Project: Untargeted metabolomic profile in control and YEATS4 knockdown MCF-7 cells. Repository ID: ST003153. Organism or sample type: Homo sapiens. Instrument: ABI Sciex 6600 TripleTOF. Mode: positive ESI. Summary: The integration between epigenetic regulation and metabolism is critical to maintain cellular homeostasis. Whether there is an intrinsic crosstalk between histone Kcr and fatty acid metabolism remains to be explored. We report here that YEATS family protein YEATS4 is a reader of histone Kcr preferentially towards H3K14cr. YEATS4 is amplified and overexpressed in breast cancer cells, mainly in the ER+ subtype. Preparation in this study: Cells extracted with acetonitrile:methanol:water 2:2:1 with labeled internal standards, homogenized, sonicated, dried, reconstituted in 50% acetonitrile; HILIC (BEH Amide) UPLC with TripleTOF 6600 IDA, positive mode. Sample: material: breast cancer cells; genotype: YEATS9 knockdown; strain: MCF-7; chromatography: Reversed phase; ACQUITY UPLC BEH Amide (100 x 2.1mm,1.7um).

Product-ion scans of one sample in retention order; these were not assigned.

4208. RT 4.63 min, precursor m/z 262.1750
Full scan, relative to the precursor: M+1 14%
77.0423: 6
85.0303: 30
91.0585: 100
95.0522: 49
107.0524: 5
118.0678: 4
119.0532: 64
123.0486: 44
136.0819: 48

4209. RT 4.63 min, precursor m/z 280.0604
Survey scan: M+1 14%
56.9663: 42
98.9791: 100
132.9978: 55
147.9862: 90
149.0275: 28
174.0271: 30
176.0445: 29
202.0256: 36
206.0202: 85
220.0322: 74

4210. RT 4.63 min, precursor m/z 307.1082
91.0558: 5
112.0876: 4
119.0517: 10
123.0486: 28
136.0787: 100
147.0457: 17
165.0595: 64
182.0885: 23
272.0984: 4

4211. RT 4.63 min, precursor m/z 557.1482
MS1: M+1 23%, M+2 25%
123.0486: 13
126.0300: 7
136.0803: 37
147.0457: 7
165.0595: 42
182.0923: 100
184.0776: 7
251.0484: 13
307.1103: 22
376.0833: 7

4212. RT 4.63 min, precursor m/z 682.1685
148.0084: 25
182.0961: 50
185.9663: 25
251.0417: 100
307.1103: 63
376.0724: 25
432.1314: 25
501.0149: 25
557.2650: 25
565.0952: 25

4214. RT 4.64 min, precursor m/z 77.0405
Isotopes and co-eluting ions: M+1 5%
41.0361: 86
45.3282: 100
46.4669: 100
46.9963: 86
51.0304: 100
56.0503: 100
64.9874: 100
65.5357: 100
67.1371: 100
73.6379: 100

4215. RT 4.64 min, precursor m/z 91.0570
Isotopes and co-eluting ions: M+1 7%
41.0397: 5
63.0254: 14
65.0395: 100
91.0545: 26

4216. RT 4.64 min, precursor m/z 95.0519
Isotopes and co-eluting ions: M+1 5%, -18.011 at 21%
41.0379: 9
50.0184: 12
51.0243: 58
53.0396: 12
53.9967: 6
65.0418: 12
77.0398: 100

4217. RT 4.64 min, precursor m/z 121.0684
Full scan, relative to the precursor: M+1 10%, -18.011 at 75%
43.0545: 14
51.0233: 19
53.0385: 14
65.0406: 9
66.0407: 9
77.0386: 100
78.0472: 14
91.0572: 19
103.0625: 14
104.0579: 14

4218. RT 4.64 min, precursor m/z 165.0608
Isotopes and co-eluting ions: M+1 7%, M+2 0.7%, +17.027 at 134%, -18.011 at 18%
53.0396: 8
65.0384: 6
77.0398: 60
82.9989: 19
91.0558: 51
95.0508: 100
103.0539: 6
111.0055: 14
119.0517: 35
123.0455: 23

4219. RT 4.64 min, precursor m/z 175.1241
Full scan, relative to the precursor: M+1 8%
60.0588: 9
70.0667: 100
71.0501: 4
83.0002: 4
91.0531: 9
95.0535: 6
116.0743: 5
119.0517: 5
123.0455: 4
130.0997: 4

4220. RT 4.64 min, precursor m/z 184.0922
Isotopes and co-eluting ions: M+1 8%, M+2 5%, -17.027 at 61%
83.0002: 38
91.0545: 100
92.0603: 30
93.0649: 43
95.0494: 28
119.0486: 30
121.0566: 67
125.0505: 48
136.0787: 24
138.0828: 30

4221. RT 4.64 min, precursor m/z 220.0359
56.9652: 92
85.0316: 37
91.0572: 37
102.9726: 74
119.0517: 74
121.0550: 55
133.0011: 55
147.0150: 92
157.0837: 55
206.0202: 100

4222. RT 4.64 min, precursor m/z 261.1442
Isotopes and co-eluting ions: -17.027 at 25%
56.9663: 33
81.9995: 20
86.0963: 20
98.9749: 45
102.9683: 20
132.9978: 70
147.0150: 52
147.9845: 100
202.0276: 26
206.0182: 71

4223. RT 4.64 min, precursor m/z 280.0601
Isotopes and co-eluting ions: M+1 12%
56.9663: 29
98.9763: 100
132.9978: 37
147.0167: 35
147.9862: 84
150.0328: 23
174.0290: 33
202.0256: 67
206.0142: 54
220.0384: 77

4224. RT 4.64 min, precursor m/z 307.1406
91.0558: 5
112.0891: 7
119.0548: 9
123.0470: 38
124.0812: 5
136.0787: 100
147.0474: 12
151.0639: 10
165.0613: 76
182.0885: 23

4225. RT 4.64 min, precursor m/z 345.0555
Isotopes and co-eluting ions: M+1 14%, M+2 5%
136.0770: 5
163.9725: 100
181.9862: 5
300.0363: 16
345.0571: 5

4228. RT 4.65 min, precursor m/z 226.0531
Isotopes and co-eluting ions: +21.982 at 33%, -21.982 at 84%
56.0536: 50
84.0458: 100
102.0124: 50
102.9699: 75
107.0525: 50
112.0104: 50
119.0472: 50
120.0599: 50
125.0303: 75
136.0837: 50

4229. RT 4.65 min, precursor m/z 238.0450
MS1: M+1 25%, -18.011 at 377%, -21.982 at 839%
56.9663: 100
72.9606: 13
83.9801: 10
96.9968: 10
108.0158: 13
110.0291: 13
126.0270: 38
128.0466: 10
138.0285: 13
156.0412: 47

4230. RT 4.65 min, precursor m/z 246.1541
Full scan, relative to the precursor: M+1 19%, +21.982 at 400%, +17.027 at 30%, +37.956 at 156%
56.9642: 4
86.0990: 100
87.0562: 23
115.0546: 6
132.1032: 29
143.1221: 10
163.9763: 23

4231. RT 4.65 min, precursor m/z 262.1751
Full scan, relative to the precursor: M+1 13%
60.0818: 6
85.0304: 100
101.0635: 6
103.0426: 9

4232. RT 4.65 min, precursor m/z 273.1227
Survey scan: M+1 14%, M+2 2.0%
56.9642: 50
72.0845: 14
72.9618: 14
85.0330: 14
93.9974: 14
126.0285: 23
138.0285: 14
156.0394: 100
174.0533: 14
255.1065: 14

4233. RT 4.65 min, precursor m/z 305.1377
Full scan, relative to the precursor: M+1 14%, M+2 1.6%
110.0748: 54
112.0892: 60
124.0782: 27
150.0588: 100
214.1045: 27
226.1068: 34
232.1161: 30
243.1315: 33
244.1142: 26
270.0949: 61

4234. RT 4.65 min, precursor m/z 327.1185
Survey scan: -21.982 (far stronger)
110.0733: 96
112.0907: 52
150.0588: 100
156.0815: 50
167.9995: 62
214.1066: 61
232.1140: 48
243.1358: 66
270.0972: 97
286.0931: 49

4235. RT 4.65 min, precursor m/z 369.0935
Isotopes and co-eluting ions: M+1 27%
118.0939: 67
122.0018: 67
136.0805: 100
137.0840: 100
141.9995: 67
165.0597: 67
166.0705: 67
188.0093: 100
220.0449: 100
265.9695: 100

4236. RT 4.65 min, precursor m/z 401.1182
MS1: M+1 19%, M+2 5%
70.0668: 20
86.1029: 8
141.1066: 22
147.9863: 16
169.1033: 36
185.1395: 8
202.0218: 8
220.0345: 100
284.0975: 10
401.1195: 10

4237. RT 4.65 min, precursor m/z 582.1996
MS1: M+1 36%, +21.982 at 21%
113.1078: 11
141.1033: 5
147.9932: 5
165.0542: 11
220.0366: 16
284.1093: 11
401.1138: 100
401.3137: 16
424.1439: 16
431.1042: 11

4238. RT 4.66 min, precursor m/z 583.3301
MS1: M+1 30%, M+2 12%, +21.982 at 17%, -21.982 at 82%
103.1268: 40
337.1153: 40
364.0266: 40
401.1167: 100
402.1193: 100
464.2718: 40
477.5746: 60
482.2758: 40
518.0919: 40
581.5235: 60

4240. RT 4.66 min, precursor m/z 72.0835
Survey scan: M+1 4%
42.0361: 100
55.0563: 11
56.0514: 37
57.0597: 47

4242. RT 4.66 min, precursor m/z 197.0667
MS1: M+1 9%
55.0563: 100
56.0525: 7
57.0586: 16
72.0833: 73

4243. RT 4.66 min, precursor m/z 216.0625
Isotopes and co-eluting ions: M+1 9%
56.9663: 10
71.9545: 6
98.9778: 100
126.0270: 5
156.0359: 6

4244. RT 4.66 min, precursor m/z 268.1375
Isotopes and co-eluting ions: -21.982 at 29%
45.0354: 9
59.0503: 14
98.9792: 23
108.0144: 9
118.0878: 9
124.0140: 9
136.0641: 69
154.0864: 14
155.0491: 100
251.0064: 9

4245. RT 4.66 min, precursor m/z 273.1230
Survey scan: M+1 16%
56.9653: 21
70.0656: 5
72.0821: 10
72.9606: 13
83.9801: 5
84.9618: 5
126.0254: 21
138.0285: 8
139.0126: 8
156.0376: 100

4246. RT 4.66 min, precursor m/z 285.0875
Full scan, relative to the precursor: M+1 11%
56.9663: 17
72.9594: 4
121.9940: 65
126.0238: 9
140.0053: 100
156.0429: 36
168.0013: 77
186.0163: 5
221.0656: 4
239.0835: 21

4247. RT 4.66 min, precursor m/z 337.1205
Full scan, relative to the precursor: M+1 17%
121.9971: 14
130.0534: 14
140.0036: 17
147.9898: 46
156.0376: 33
167.9995: 23
202.0198: 17
206.0144: 20
220.0387: 100
337.1230: 14

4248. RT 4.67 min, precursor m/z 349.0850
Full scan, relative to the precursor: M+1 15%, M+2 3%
132.9996: 7
140.0069: 5
147.9881: 28
168.0013: 18
176.0466: 6
202.0238: 16
206.0144: 8
220.0366: 100
238.0416: 7
349.0869: 8

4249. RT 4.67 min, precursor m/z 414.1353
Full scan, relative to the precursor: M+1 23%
140.0053: 6
147.9881: 5
168.0013: 36
220.0408: 5
239.0791: 11
257.0924: 5
285.0885: 100
297.0523: 5

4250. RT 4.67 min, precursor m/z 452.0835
168.0049: 3
285.0909: 9
303.0995: 3
321.1482: 3
323.0297: 24
323.1409: 7
335.0002: 23
341.0489: 3
434.0681: 6
452.0798: 100

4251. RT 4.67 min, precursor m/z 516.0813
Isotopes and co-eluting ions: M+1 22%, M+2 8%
323.0373: 2
334.9976: 6
342.1008: 2
369.0229: 2
387.0285: 14
405.0386: 3
452.0887: 4
455.9907: 2
471.0644: 2
516.0850: 100

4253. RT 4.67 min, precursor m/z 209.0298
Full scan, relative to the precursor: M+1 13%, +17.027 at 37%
56.9695: 20
87.0457: 20
118.0648: 20
121.9924: 100
136.1148: 20
140.0069: 40
143.0598: 20
146.0675: 20
154.9458: 20
167.9957: 20

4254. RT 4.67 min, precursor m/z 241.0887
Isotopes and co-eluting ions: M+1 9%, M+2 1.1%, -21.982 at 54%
98.9777: 100
123.0534: 6

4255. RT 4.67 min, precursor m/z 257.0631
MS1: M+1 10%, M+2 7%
56.9652: 8
86.0964: 5
98.9777: 100
156.0358: 13

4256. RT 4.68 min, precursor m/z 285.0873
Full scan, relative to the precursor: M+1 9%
56.9642: 7
98.9777: 9
110.0320: 5
121.9940: 38
139.0109: 6
140.0052: 100
156.0376: 32
168.0012: 83
239.0812: 15
257.0923: 6

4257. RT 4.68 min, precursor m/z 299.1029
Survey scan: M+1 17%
56.9663: 15
98.9763: 15
118.0923: 15
121.9986: 29
136.0821: 29
140.0036: 64
156.0393: 29
165.0632: 22
168.0030: 100
191.0701: 37

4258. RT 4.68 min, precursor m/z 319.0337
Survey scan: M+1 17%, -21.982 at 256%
71.0715: 33
72.0833: 67
98.9805: 33
110.0733: 100
136.0804: 67
156.0832: 67
168.0030: 67
189.9857: 100
202.0777: 67
220.0344: 100

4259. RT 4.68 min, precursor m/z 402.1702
70.0680: 17
71.0703: 10
86.0990: 10
141.1065: 14
156.0358: 24
168.0030: 25
169.0978: 21
170.1044: 17
273.1196: 77
285.0837: 100

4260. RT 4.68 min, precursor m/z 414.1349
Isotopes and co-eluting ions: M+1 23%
140.0085: 4
168.0030: 35
239.0769: 11
257.0946: 4
285.0837: 100
297.0522: 5
303.0994: 9

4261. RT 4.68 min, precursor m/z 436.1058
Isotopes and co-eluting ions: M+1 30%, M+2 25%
56.9684: 7
168.0030: 20
239.0769: 13
285.0956: 33
307.0613: 33
319.0209: 40
335.0103: 13
351.0404: 13
395.0068: 13
436.0994: 100

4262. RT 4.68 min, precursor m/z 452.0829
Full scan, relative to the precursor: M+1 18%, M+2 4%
182.0887: 4
263.9586: 4
307.0662: 4
323.0372: 10
335.0026: 18
341.0488: 4
351.1010: 4
353.0075: 4
434.0768: 4
452.0826: 100

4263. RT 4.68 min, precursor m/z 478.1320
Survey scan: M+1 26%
220.0365: 66
238.0437: 8
308.0545: 8
318.9707: 8
323.0498: 8
331.0760: 8
332.0613: 12
349.0867: 100
437.1067: 35
452.0975: 12

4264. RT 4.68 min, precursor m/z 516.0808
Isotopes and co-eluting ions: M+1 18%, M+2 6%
118.0908: 19
220.0407: 19
327.0659: 19
334.9949: 19
342.0149: 19
349.0841: 38
361.0615: 19
387.0367: 100
405.0526: 19
456.1166: 19

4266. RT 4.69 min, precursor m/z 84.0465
41.0380: 60
42.0352: 100
43.0250: 40
44.0049: 20
49.0039: 20
50.9401: 20
54.0381: 40
56.0535: 40
68.0511: 20
84.0458: 60

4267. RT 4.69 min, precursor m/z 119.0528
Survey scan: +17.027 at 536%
54.0433: 4
55.0553: 33
56.0588: 100
57.0586: 13
58.0619: 23
65.0396: 9
72.0809: 22
73.0866: 68
91.0546: 8

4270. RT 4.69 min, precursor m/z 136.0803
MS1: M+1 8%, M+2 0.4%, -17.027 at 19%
65.0396: 28
77.0411: 6
79.0574: 5
91.0559: 100
107.0510: 29
119.0380: 11

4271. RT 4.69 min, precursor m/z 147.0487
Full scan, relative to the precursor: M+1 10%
56.0514: 11
58.0694: 8
64.9331: 11
65.0384: 25
67.0611: 5
77.0399: 5
84.0806: 62
91.0559: 100
103.0511: 5
119.0533: 29

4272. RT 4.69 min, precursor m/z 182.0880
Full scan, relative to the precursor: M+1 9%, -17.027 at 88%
77.0399: 6
91.0572: 100
95.0522: 28
119.0533: 40
123.0487: 33
136.0804: 28

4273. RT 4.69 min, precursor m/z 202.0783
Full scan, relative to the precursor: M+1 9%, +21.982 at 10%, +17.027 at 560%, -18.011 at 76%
77.0436: 5
91.0572: 100
95.0536: 47
107.0525: 6
118.0679: 10
119.0518: 44
123.0502: 23
136.0821: 32
156.0429: 22

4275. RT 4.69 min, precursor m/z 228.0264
83.0605: 9
93.0474: 5
95.0646: 4
110.0748: 100
156.0832: 8

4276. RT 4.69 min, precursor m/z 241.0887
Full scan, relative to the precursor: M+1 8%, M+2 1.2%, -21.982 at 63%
98.9777: 100
110.0748: 8

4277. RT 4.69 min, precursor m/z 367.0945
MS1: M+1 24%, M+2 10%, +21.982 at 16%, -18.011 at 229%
98.9777: 31
112.0074: 17
124.0109: 10
147.9863: 10
156.0007: 100
174.0106: 8
220.0344: 69
238.0480: 10
292.0618: 13
337.0868: 23

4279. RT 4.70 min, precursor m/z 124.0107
42.0352: 100
54.9886: 6
83.0003: 18
111.0116: 8

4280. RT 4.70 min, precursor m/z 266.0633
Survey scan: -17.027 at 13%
64.9161: 100
71.9176: 100
84.0755: 100
85.1212: 100
100.0742: 100
111.0072: 100
112.0044: 100
113.0077: 100
115.0742: 100
116.0699: 100

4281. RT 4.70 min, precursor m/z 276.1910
60.0807: 7
69.0705: 7
72.0809: 9
85.0292: 100
86.0990: 13
97.0660: 14
98.9778: 28
115.0772: 13
143.1204: 7
156.0394: 9

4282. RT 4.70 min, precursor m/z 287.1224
56.9642: 12
85.0292: 12
110.0719: 24
112.0104: 12
124.0109: 100
142.0196: 16
153.0241: 12
156.0061: 16
163.9727: 12
170.0568: 12

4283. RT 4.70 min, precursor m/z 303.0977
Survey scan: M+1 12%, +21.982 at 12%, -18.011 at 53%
56.9653: 15
86.0977: 10
112.0119: 52
124.0094: 100
142.0213: 20
156.0008: 92
174.0422: 15
229.0899: 15
241.0956: 25
255.0751: 15

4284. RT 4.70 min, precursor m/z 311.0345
72.0786: 22
112.0119: 33
122.0763: 55
124.0109: 33
130.0518: 22
156.0025: 33
163.9727: 75
170.0660: 33
172.0659: 100
190.0808: 55

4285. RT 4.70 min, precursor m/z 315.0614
98.9806: 21
140.0136: 14
156.0394: 100
157.0470: 21
168.0031: 14
172.0640: 14
214.9588: 14
215.9593: 14
257.1015: 14
274.1241: 21

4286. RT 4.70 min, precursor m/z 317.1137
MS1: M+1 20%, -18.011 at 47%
56.9653: 39
98.9778: 39
112.0119: 39
124.0109: 49
147.0919: 30
156.0008: 100
169.0814: 30
200.0810: 49
216.0605: 39
256.9685: 39

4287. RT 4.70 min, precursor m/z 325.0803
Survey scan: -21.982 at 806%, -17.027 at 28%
98.0669: 27
142.0129: 27
144.0685: 100
166.0615: 27
174.0496: 27
196.0344: 27
198.9832: 54
212.0736: 41
242.9957: 41
277.0637: 68

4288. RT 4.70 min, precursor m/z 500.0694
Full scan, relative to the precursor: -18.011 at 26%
118.9936: 33
180.0992: 33
244.8834: 33
245.2552: 33
256.9753: 67
311.0020: 67
341.0178: 67
371.0478: 67
399.1208: 67
500.0692: 100

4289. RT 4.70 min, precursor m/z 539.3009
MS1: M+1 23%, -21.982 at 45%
64.0348: 2
124.0986: 2
268.1790: 5
282.0641: 5
284.0597: 5
417.0337: 5
422.1290: 5
440.2299: 22
495.2723: 5
539.3054: 100

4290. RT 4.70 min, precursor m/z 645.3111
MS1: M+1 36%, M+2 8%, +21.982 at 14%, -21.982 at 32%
60.9805: 3
169.9762: 3
178.1319: 3
195.0420: 3
213.1412: 3
271.1191: 3
283.2052: 3
482.2358: 6
539.3151: 8
645.3179: 100

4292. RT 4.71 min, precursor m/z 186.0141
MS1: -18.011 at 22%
56.9716: 29
58.9844: 29
69.0354: 33
85.0045: 100
103.0141: 67
113.0121: 33
126.0238: 33
138.0334: 33
142.0397: 33
174.1460: 33

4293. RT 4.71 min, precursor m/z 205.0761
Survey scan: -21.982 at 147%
85.0292: 55
86.0338: 27
115.0577: 20
117.0607: 20
118.0694: 94
132.0855: 14
142.0698: 20
143.0784: 27
144.0905: 20
146.0625: 100

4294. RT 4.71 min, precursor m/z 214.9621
44.0543: 14
56.9600: 14
70.0715: 14
72.0821: 43
98.9764: 100
112.9240: 29
116.0759: 29
142.9506: 29
154.9371: 98
172.9500: 29

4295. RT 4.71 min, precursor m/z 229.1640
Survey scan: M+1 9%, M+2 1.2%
58.0663: 12
60.0829: 20
70.0668: 100
114.0589: 11
116.0729: 6
124.0798: 9
126.0933: 4
142.0899: 81
229.1623: 52

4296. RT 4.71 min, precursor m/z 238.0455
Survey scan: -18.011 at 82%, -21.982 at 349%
56.9642: 100
70.0668: 50
72.9606: 25
83.9750: 13
94.0002: 13
126.0270: 31
138.0285: 17
142.0916: 46
156.0377: 47
229.1686: 42

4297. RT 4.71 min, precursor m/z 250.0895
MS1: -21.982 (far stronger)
56.9674: 50
81.9996: 50
131.0570: 75
132.0515: 50
156.0324: 100
162.0975: 50
168.1070: 50
186.1122: 100
204.1307: 50
214.1148: 50

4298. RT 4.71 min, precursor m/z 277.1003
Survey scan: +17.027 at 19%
43.9266: 6
56.9653: 6
70.0774: 6
76.0403: 12
85.0330: 17
97.0674: 12
98.9792: 100
156.0377: 12
157.0470: 17
186.1180: 12

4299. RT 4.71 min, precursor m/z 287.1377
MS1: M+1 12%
46.9501: 31
56.9663: 31
70.0692: 31
110.0719: 100
112.0119: 31
124.0141: 87
142.0179: 31
156.0341: 62
170.0550: 62
287.1353: 62

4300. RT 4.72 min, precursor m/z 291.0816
56.9653: 12
83.0874: 12
98.9792: 35
110.0792: 12
114.0979: 12
116.0002: 12
120.0892: 12
156.0377: 35
159.0328: 100
168.0013: 24

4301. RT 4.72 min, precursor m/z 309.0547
122.0748: 67
140.0552: 6
170.0697: 100
188.0807: 48

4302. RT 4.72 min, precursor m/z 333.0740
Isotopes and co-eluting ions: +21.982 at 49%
81.0479: 11
98.9778: 18
112.0089: 7
122.0748: 64
139.0110: 7
140.0585: 11
156.0377: 18
170.0678: 100
188.0807: 53
273.1267: 14

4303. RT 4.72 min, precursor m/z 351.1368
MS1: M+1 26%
147.9864: 14
170.0495: 14
172.0124: 14
176.0447: 21
192.0428: 14
220.0366: 100
273.1175: 21
306.1214: 21
316.0984: 14
333.0840: 14

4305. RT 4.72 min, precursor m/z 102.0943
41.0388: 10
42.0369: 10
43.0222: 8
44.9797: 40
46.9972: 20
55.9578: 10
58.0662: 100
59.0772: 20
74.0086: 20
91.8622: 10

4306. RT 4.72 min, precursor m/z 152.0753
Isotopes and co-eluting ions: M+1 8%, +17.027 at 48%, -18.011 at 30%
46.9751: 8
56.0514: 39
58.0662: 8
61.0134: 8
63.0087: 100
74.0255: 8
77.0385: 12
80.0488: 8
84.0483: 8
152.0744: 16

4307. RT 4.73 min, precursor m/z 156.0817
56.0493: 12
56.9652: 16
68.0498: 12
72.0832: 12
82.0542: 40
83.0604: 65
93.0473: 39
95.0645: 8
110.0761: 100
118.0708: 8

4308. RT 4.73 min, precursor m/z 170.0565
56.0514: 13
65.0395: 13
97.0133: 19
99.0280: 19
110.0746: 19
124.0953: 26
135.0706: 32
138.0431: 19
139.0489: 100
152.0570: 26

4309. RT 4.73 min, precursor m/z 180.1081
43.0185: 9
45.0354: 14
56.9662: 33
57.0713: 14
73.0313: 14
80.0488: 9
85.0290: 9
93.0609: 32
108.0829: 100
180.1065: 62

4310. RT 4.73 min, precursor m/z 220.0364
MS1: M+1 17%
44.0487: 33
85.0303: 67
86.0389: 67
87.0351: 67
90.0568: 67
102.9697: 67
132.9994: 100
157.0784: 67
203.0996: 67
206.0222: 67

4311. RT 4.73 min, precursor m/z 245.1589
58.0694: 11
60.0828: 23
70.0667: 100
100.0796: 36
102.9712: 23
114.0587: 21
116.0757: 11
136.0803: 14
140.0799: 11
245.1557: 64

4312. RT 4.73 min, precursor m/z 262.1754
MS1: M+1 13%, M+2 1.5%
57.0363: 4
60.0817: 9
85.0290: 100
101.0634: 6
103.0425: 8

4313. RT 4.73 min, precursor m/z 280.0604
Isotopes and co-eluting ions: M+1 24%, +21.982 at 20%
56.9652: 32
85.0316: 68
98.9762: 100
147.0150: 32
147.9861: 81
149.0274: 81
150.0293: 100
202.0235: 44
206.0141: 55
220.0384: 73

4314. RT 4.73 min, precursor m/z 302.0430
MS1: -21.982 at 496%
56.9662: 27
70.0702: 18
98.9776: 18
109.0317: 18
132.9994: 18
147.0184: 18
147.9878: 100
154.9369: 18
206.0182: 27
220.0363: 44

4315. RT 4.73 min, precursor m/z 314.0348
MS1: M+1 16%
56.9652: 12
77.0398: 8
126.0236: 8
137.0575: 8
139.0157: 8
156.0357: 100
196.9481: 12
214.9605: 47
270.9729: 12
273.1216: 60

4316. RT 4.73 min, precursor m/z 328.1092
56.9662: 9
94.0654: 9
98.9874: 9
150.0586: 100
152.0744: 27
156.0374: 57
170.0529: 28
214.9585: 24
287.1396: 48
314.0349: 13

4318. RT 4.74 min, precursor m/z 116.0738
40.9210: 14
41.0388: 14
43.0203: 14
45.0156: 14
47.9014: 14
48.0036: 17
54.0370: 17
56.9673: 14
59.9119: 17
70.0691: 100

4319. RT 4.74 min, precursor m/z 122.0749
41.0415: 43
42.0333: 50
44.0365: 43
48.9911: 50
56.0503: 50
57.0384: 100
70.0643: 50
78.0422: 50
95.0508: 100
107.0742: 50

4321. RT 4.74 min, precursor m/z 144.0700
43.9573: 5
55.0594: 5
56.0598: 5
58.0640: 10
58.9768: 19
60.9585: 10
70.0679: 5
84.0818: 100
95.0645: 10
102.9726: 10

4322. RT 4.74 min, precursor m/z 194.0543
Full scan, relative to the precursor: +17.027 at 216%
56.0524: 20
58.9951: 60
85.0122: 40
86.9919: 40
100.0234: 100
101.0055: 40
112.0206: 60
148.0443: 40
158.0363: 40
176.0761: 40
